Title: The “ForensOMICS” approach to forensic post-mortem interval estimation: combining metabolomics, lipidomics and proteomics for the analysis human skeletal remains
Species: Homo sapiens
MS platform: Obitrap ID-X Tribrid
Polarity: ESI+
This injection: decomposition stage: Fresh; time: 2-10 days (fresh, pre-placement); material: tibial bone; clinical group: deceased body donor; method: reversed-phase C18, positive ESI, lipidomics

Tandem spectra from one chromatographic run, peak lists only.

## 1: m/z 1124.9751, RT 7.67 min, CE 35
mass_to_charge: [117.0906, 133.0854, 177.1117, 341.3418, 385.3666, 560.4999, 587.4637]
I: [3, 8, 6, 3, 2, 100, 24]

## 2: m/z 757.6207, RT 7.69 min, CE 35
mass_to_charge: [86.0961, 124.9995, 184.0730, 757.6277]
I: [6, 4, 100, 3]

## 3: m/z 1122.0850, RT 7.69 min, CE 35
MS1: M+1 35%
mass_to_charge: [252.2684, 264.2681, 265.2715, 282.2787, 283.2817, 502.4982, 503.5007, 520.5080, 521.5115]
I: [8, 100, 33, 12, 4, 4, 4, 54, 46]

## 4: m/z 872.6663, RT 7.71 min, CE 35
mass_to_charge: [91.9911, 112.9146, 159.2047, 181.0277, 221.9668, 226.7586, 285.9598, 358.0113, 549.8467, 699.5665, 817.4642]
I: [48, 58, 65, 74, 88, 80, 84, 91, 100, 93, 96]

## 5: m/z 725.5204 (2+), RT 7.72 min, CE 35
mass_to_charge: [133.0855, 134.0890, 147.3568, 173.4597, 177.1118, 199.1250, 221.1380, 243.1509, 297.3149, 309.1911, 341.3412, 385.3672, 397.2430, 717.0051, 717.5065, 725.5195, 872.5375, 916.5640, 1124.8125, 1125.8285, 1168.8424, 1213.8807]
I: [100, 8, 11, 27, 52, 12, 27, 12, 7, 9, 17, 8, 7, 10, 12, 14, 9, 8, 8, 10, 9, 9]

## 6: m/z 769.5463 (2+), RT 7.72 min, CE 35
mass_to_charge: [131.0699, 133.0856, 173.4571, 173.4665, 175.0959, 177.1118, 221.1381, 251.6642, 265.1645, 309.1892, 341.3415, 353.2178, 355.7922, 374.7260, 385.3678, 628.5356, 769.5438, 828.5081, 960.5888, 1100.4677, 1180.2406, 1257.9009]
I: [14, 100, 61, 29, 9, 54, 29, 14, 16, 16, 15, 16, 11, 9, 15, 17, 14, 12, 11, 9, 10, 10]

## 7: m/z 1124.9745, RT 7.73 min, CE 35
mass_to_charge: [133.0854, 177.1116, 264.2675, 265.2713, 341.3407, 521.5121, 522.5137, 523.5176, 560.5002, 587.4633, 1003.2494, 1107.7968]
I: [8, 4, 5, 5, 3, 2, 3, 2, 100, 21, 2, 4]

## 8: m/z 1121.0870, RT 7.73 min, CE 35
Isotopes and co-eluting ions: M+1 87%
mass_to_charge: [252.2681, 264.2680, 282.2786, 502.4978, 520.5078]
I: [10, 100, 12, 7, 78]

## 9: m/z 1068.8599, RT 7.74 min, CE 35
mass_to_charge: [340.7326, 546.2041, 564.2664, 659.5687]
I: [73, 83, 100, 97]

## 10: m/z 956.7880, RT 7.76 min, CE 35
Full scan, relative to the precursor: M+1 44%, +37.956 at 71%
mass_to_charge: [97.9669, 105.0694, 111.9018, 118.0357, 128.9957, 162.1939, 186.2024, 218.9500, 253.9812, 379.2292, 528.7741, 595.4685, 613.4789, 733.7041, 748.7590, 875.7097]
I: [5, 7, 8, 7, 7, 10, 9, 10, 11, 11, 10, 16, 13, 10, 12, 100]

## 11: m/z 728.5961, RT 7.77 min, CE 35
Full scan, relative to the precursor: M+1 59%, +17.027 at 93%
mass_to_charge: [82.0653, 83.0858, 85.1014, 89.0600, 133.0866, 138.9664, 139.9478, 177.1132, 236.2385, 252.2703, 264.2701, 282.2809, 458.3478, 509.7801, 530.5330, 532.5460, 548.5436, 632.4641, 710.5977, 711.5664, 728.5919]
I: [3, 3, 4, 19, 11, 2, 3, 6, 10, 9, 100, 8, 3, 3, 14, 5, 22, 3, 27, 10, 9]

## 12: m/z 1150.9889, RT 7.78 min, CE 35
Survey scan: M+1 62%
mass_to_charge: [560.5000, 613.4787]
I: [100, 42]

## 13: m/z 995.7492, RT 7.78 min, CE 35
mass_to_charge: [124.9299, 175.1108, 178.1558, 228.1433, 353.0356, 529.3122, 581.0013, 684.1589, 709.3948, 915.2635, 995.7549]
I: [29, 30, 33, 32, 37, 37, 39, 44, 36, 43, 100]

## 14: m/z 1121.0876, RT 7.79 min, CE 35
mass_to_charge: [236.2359, 252.2681, 264.2680, 282.2785, 502.4976, 520.5078]
I: [2, 8, 100, 10, 7, 80]

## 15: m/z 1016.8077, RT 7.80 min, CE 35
mass_to_charge: [105.0535, 120.8861, 150.1147, 151.8414, 155.9586]
I: [71, 81, 100, 100, 94]

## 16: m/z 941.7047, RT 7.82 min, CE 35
mass_to_charge: [99.9426, 120.9497, 151.9881, 164.9700, 192.1964, 268.8467, 321.7119, 631.1493, 706.9039, 853.6125, 941.7011]
I: [11, 13, 15, 18, 16, 17, 17, 21, 18, 33, 100]

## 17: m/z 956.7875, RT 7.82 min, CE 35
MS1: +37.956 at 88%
mass_to_charge: [99.9194, 110.1039, 141.8491, 179.0950, 209.8925, 268.8346, 312.2890, 350.1086, 593.4557, 661.8934, 875.7116]
I: [9, 10, 11, 12, 14, 15, 15, 18, 23, 16, 100]

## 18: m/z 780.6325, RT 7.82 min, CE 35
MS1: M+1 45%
mass_to_charge: [121.0136, 133.8441, 175.0699, 187.2272, 221.1422, 226.2719, 300.0316, 501.7080, 520.0380, 526.4866]
I: [60, 72, 63, 62, 82, 100, 90, 78, 86, 85]

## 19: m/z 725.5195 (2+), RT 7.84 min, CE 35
mass_to_charge: [133.0855, 134.0891, 173.4615, 177.1117, 178.1151, 221.1376, 341.3397, 367.3359, 368.3407, 383.3308, 384.3351, 385.3415, 385.4441, 398.9079, 459.5267, 499.9303, 591.8649, 685.4335, 686.4394, 892.2988, 963.8319, 986.8842]
I: [46, 10, 95, 22, 7, 10, 8, 100, 10, 12, 16, 13, 7, 7, 7, 8, 8, 24, 12, 7, 7, 7]

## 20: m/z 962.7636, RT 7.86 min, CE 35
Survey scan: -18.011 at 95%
mass_to_charge: [109.1006, 117.9435, 138.8521, 174.1596, 228.0468, 232.0705, 293.2107, 300.1440, 336.3806, 441.2850, 496.0150, 568.2845, 574.4481, 615.4980, 631.4937]
I: [6, 4, 5, 5, 6, 6, 10, 100, 6, 7, 6, 8, 7, 7, 8]

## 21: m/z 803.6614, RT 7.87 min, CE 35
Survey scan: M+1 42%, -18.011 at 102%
mass_to_charge: [124.9995, 184.0730, 803.6576]
I: [6, 100, 3]

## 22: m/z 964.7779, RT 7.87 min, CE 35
mass_to_charge: [116.9818, 118.8484, 133.0854, 169.1319, 177.1121, 244.1913, 300.1448, 301.1453, 302.1405, 633.6535, 687.0487, 795.6263]
I: [18, 18, 65, 23, 41, 27, 60, 47, 100, 27, 30, 29]

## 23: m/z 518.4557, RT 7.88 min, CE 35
mass_to_charge: [87.0438, 89.0594, 133.0855, 151.0965, 203.0337, 241.9227, 514.9097]
I: [27, 100, 49, 40, 36, 28, 27]

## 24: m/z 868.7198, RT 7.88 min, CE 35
mass_to_charge: [122.0081, 136.1502, 185.9838, 351.1518, 399.1310, 521.4573, 609.9185, 686.4386, 822.3546]
I: [26, 26, 33, 39, 34, 90, 42, 99, 100]

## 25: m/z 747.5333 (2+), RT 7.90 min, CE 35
mass_to_charge: [133.0854, 173.4628, 173.7705, 177.1117, 184.0728, 185.0765, 186.0770, 207.2407, 309.3203, 311.8842, 439.8480, 567.8290, 690.7203, 705.9456, 730.3643, 731.5378, 749.4102, 749.5355, 766.4183, 1056.2024, 1220.1542, 1381.7889]
I: [19, 56, 4, 11, 46, 8, 9, 4, 5, 5, 5, 5, 5, 5, 5, 6, 100, 19, 9, 5, 6, 6]

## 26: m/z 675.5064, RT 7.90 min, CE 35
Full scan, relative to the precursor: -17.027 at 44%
mass_to_charge: [89.0593, 152.8257, 170.0679, 218.7745, 243.9433, 250.0058, 319.1944, 495.7177]
I: [100, 66, 49, 58, 48, 50, 58, 57]

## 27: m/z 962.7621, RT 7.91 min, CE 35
mass_to_charge: [109.1009, 141.1078, 146.9023, 147.1165, 153.1292, 236.8964, 300.1446, 352.3021, 432.3324, 796.1808, 877.7261]
I: [4, 5, 5, 5, 5, 6, 100, 7, 6, 8, 11]

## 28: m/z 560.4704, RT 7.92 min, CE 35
mass_to_charge: [84.0407, 124.9630, 251.2304, 279.2446, 358.0630]
I: [88, 100, 100, 92, 91]

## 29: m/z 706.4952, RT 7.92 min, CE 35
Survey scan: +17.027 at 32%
mass_to_charge: [327.0801, 383.1439, 439.2064, 495.2046, 495.2264, 495.2695, 551.3321, 607.3953, 663.4583]
I: [21, 38, 55, 2, 2, 100, 49, 55, 84]

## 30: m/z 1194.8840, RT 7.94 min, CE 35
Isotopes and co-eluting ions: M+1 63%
mass_to_charge: [327.0777, 328.0814, 383.1406, 384.1441, 439.2035, 440.2061, 441.2080, 495.2656, 496.2690, 497.2718, 551.3277, 552.3298, 553.3335, 570.7991, 607.3898, 608.3933, 609.3970, 663.4528, 664.4559, 665.4591, 681.8312, 797.7675]
I: [31, 7, 33, 24, 43, 33, 9, 91, 80, 38, 47, 47, 23, 6, 28, 43, 22, 74, 100, 81, 6, 7]
